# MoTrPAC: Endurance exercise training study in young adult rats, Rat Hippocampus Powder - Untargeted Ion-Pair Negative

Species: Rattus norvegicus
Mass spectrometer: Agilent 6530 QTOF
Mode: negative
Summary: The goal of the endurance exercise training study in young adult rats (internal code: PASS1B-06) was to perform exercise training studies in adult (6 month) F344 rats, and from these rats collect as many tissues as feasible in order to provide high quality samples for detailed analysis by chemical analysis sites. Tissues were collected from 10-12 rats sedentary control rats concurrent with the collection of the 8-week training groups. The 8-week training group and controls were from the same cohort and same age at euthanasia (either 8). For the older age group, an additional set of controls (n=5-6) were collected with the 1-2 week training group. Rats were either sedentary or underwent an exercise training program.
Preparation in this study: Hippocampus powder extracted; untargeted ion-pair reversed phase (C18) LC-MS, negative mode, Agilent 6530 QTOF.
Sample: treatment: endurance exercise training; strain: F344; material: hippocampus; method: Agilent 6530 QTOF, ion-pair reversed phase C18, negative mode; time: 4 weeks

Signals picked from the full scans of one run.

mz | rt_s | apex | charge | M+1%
141.017 | 343 | 1.5e3 | - | -
1109.306 | 343 | 1.5e3 | 1 | 48
584.102 | 343 | 1.2e3 | - | -
721.960 | 343 | 1.1e3 | 1 | 74
815.039 | 343 | 1.1e3 | - | -
935.971 | 343 | 9.8e2 | - | -
645.121 | 344 | 1.8e3 | - | -
647.137 | 344 | 1.6e3 | - | -
111.009 | 344 | 1.3e3 | - | -
491.023 | 344 | 1.1e3 | - | -
516.006 | 345 | 2.0e3 | - | -
721.969 | 345 | 1.2e3 | - | -
462.033 | 346 | 1.4e3 | - | -
174.016 | 347 | 1.8e3 | - | -
196.029 | 348 | 1.8e3 | - | -
367.052 | 349 | 1.9e3 | - | -
147.030 | 351 | 3.3e3 | - | -
540.117 | 352 | 2.1e3 | - | -
1135.335 | 352 | 1.9e3 | - | -
535.026 | 352 | 1.9e3 | - | -
484.130 | 352 | 1.3e3 | - | -
385.062 | 352 | 1.0e3 | - | -
102.977 | 353 | 3.2e3 | - | -
1023.978 | 353 | 2.7e3 | - | -
491.095 | 354 | 2.8e3 | - | -
59.015 | 354 | 2.2e3 | - | -
738.165 | 354 | 2.0e3 | - | -
421.074 | 354 | 1.4e3 | - | -
966.002 | 354 | 1.2e3 | - | -
437.071 | 354 | 1.2e3 | - | -
298.024 | 355 | 4.7e3 | - | -
624.011 | 355 | 2.9e3 | - | -
526.034 | 355 | 1.7e3 | - | -
401.058 | 355 | 1.6e3 | - | -
383.046 | 355 | 1.5e3 | - | -
722.987 | 356 | 4.4e3 | - | -
504.052 | 356 | 3.5e3 | - | -
1017.970 | 356 | 2.2e3 | - | -
343.020 | 356 | 2.0e3 | - | -
759.723 | 356 | 1.0e3 | - | -
721.986 | 356 | 1.0e3 | - | -
541.788 | 357 | 3.5e3 | 1 | 51
888.630 | 357 | 3.2e3 | - | -
443.813 | 357 | 2.9e3 | - | -
414.858 | 357 | 2.5e3 | - | -
512.835 | 357 | 2.5e3 | - | -
444.820 | 357 | 2.0e3 | - | -
602.031 | 357 | 1.9e3 | - | -
820.965 | 357 | 1.8e3 | - | -
778.024 | 357 | 1.7e3 | - | -
790.652 | 357 | 1.4e3 | - | -
446.820 | 357 | 1.2e3 | - | -
828.746 | 357 | 1.1e3 | - | -
857.701 | 357 | 1.0e3 | - | -
346.843 | 357 | 1.0e3 | - | -
684.831 | 358 | 3.4e3 | - | -
196.951 | 358 | 1.7e3 | - | -
608.834 | 358 | 1.6e3 | - | -
782.807 | 358 | 1.4e3 | - | -
392.905 | 358 | 1.2e3 | - | -
635.771 | 358 | 1.1e3 | - | -
706.812 | 359 | 1.3e3 | - | -
314.906 | 360 | 4.3e3 | - | -
618.163 | 360 | 3.9e3 | - | -
510.859 | 360 | 2.6e3 | - | -
716.139 | 360 | 2.6e3 | - | -
836.096 | 360 | 2.1e3 | - | -
216.929 | 360 | 2.0e3 | - | -
590.094 | 360 | 2.0e3 | - | -
722.778 | 360 | 1.2e3 | - | -
897.979 | 360 | 1.2e3 | - | -
428.848 | 361 | 2.7e3 | - | -
728.794 | 361 | 2.5e3 | - | -
388.065 | 361 | 1.8e3 | - | -
958.973 | 361 | 1.5e3 | - | -
842.737 | 362 | 3.7e3 | - | -
956.680 | 362 | 1.5e3 | - | -
548.808 | 363 | 1.3e3 | - | -
762.735 | 363 | 1.0e3 | - | -
860.710 | 363 | 1.0e3 | - | -
646.783 | 364 | 3.2e3 | - | -
434.864 | 364 | 1.8e3 | - | -
962.694 | 364 | 1.7e3 | - | -
848.753 | 364 | 1.1e3 | - | -
858.701 | 364 | 9.9e2 | - | -
750.777 | 365 | 1.9e3 | - | -
652.800 | 365 | 1.6e3 | - | -
124.992 | 366 | 2.7e3 | - | -
766.743 | 366 | 1.0e3 | - | -
864.718 | 367 | 2.2e3 | - | -
553.139 | 367 | 1.3e3 | - | -
135.895 | 368 | 2.0e3 | - | -
611.144 | 368 | 1.3e3 | - | -
694.893 | 371 | 2.7e3 | - | -
808.837 | 371 | 1.5e3 | - | -
906.812 | 371 | 1.4e3 | - | -
792.871 | 371 | 1.3e3 | - | -
476.959 | 372 | 3.1e3 | - | -
574.935 | 372 | 3.0e3 | - | -
872.913 | 372 | 1.3e3 | - | -
688.875 | 372 | 1.3e3 | - | -
590.901 | 372 | 1.1e3 | - | -
710.859 | 372 | 1.1e3 | - | -
736.989 | 373 | 4.2e3 | - | -
758.969 | 373 | 3.7e3 | 1 | 14
856.947 | 373 | 3.7e3 | - | -
1018.999 | 373 | 2.7e3 | - | -
752.952 | 373 | 2.0e3 | - | -
596.917 | 373 | 1.9e3 | - | -
814.853 | 373 | 1.8e3 | - | -
976.906 | 373 | 1.8e3 | - | -
970.888 | 373 | 1.6e3 | - | -
1034.965 | 373 | 1.3e3 | 1 | 30
1090.846 | 373 | 1.0e3 | - | -
830.817 | 373 | 9.9e2 | - | -
779.082 | 374 | 4.6e3 | 1 | 22
899.040 | 374 | 2.5e3 | - | -
850.932 | 374 | 1.9e3 | - | -
1132.940 | 374 | 1.9e3 | - | -
878.928 | 374 | 1.8e3 | - | -
1012.983 | 374 | 1.7e3 | - | -
660.994 | 374 | 1.6e3 | - | -
155.866 | 374 | 1.5e3 | - | -
1138.957 | 374 | 1.4e3 | 1 | 35
823.045 | 374 | 1.3e3 | - | -
716.876 | 374 | 1.2e3 | - | -
1068.866 | 374 | 1.2e3 | - | -
456.012 | 374 | 1.1e3 | - | -
541.034 | 375 | 4.0e3 | - | -
921.022 | 375 | 3.0e3 | 1 | 26
356.999 | 375 | 2.6e3 | - | -
1083.074 | 375 | 2.1e3 | 1 | 35
153.869 | 375 | 1.8e3 | - | -
956.975 | 376 | 2.7e3 | - | -
1181.051 | 376 | 1.9e3 | 1 | 34
378.981 | 376 | 1.4e3 | - | -
915.004 | 377 | 1.3e3 | 1 | 34
358.947 | 379 | 1.5e3 | - | -
197.807 | 380 | 1.3e3 | - | -
1040.982 | 381 | 1.3e3 | - | -
803.074 | 381 | 1.1e3 | - | -
243.968 | 383 | 2.2e3 | 1 | 20
489.042 | 388 | 2.7e3 | - | -
531.064 | 389 | 1.5e3 | - | -
328.936 | 390 | 2.3e3 | - | -
425.065 | 391 | 1.0e3 | - | -
549.063 | 394 | 2.5e3 | 1 | 31
419.048 | 394 | 2.4e3 | - | -
406.318 | 394 | 1.9e3 | - | -
525.072 | 394 | 1.6e3 | - | -
89.025 | 395 | 4.0e3 | - | -
579.074 | 395 | 1.8e3 | 1 | 33
571.044 | 395 | 1.4e3 | - | -
401.046 | 395 | 1.2e3 | - | -
307.034 | 395 | 1.2e3 | - | -
490.996 | 395 | 1.0e3 | - | -
358.948 | 396 | 2.1e3 | - | -
477.030 | 396 | 1.1e3 | - | -
483.049 | 397 | 1.7e3 | - | -
203.083 | 397 | 1.7e3 | - | -
201.039 | 397 | 1.2e3 | - | -
660.994 | 397 | 1.1e3 | - | -
691.002 | 397 | 9.8e2 | - | -
541.035 | 398 | 2.0e3 | - | -
116.929 | 398 | 1.5e3 | - | -
229.012 | 398 | 1.0e3 | - | -
639.005 | 398 | 1.0e3 | - | -
1037.934 | 399 | 1.3e3 | - | -
371.037 | 399 | 1.3e3 | - | -
265.043 | 399 | 1.0e3 | - | -
421.071 | 400 | 1.7e3 | - | -
864.944 | 400 | 1.6e3 | - | -
461.048 | 400 | 1.3e3 | - | -
319.044 | 400 | 1.2e3 | - | -
960.970 | 400 | 1.2e3 | - | -
289.034 | 400 | 1.0e3 | - | -
565.033 | 400 | 9.7e2 | - | -
453.019 | 401 | 3.7e3 | - | -
713.048 | 401 | 2.4e3 | - | -
491.057 | 401 | 2.3e3 | - | -
647.016 | 401 | 2.1e3 | - | -
477.016 | 401 | 1.9e3 | - | -
938.982 | 401 | 1.8e3 | - | -
550.997 | 401 | 1.8e3 | - | -
841.008 | 401 | 1.6e3 | - | -
470.999 | 401 | 1.5e3 | - | -
1007.007 | 401 | 1.3e3 | - | -
1101.036 | 401 | 1.1e3 | - | -
1028.987 | 401 | 1.1e3 | - | -
1013.021 | 402 | 2.4e3 | - | -
917.001 | 402 | 1.9e3 | - | -
1104.985 | 402 | 1.7e3 | - | -
723.008 | 402 | 1.4e3 | - | -
813.006 | 402 | 1.4e3 | - | -
834.995 | 402 | 1.2e3 | - | -
403.039 | 402 | 1.2e3 | - | -
1126.964 | 402 | 1.1e3 | - | -
910.990 | 402 | 1.1e3 | - | -
472.063 | 403 | 4.7e3 | - | -
552.985 | 403 | 4.4e3 | - | -
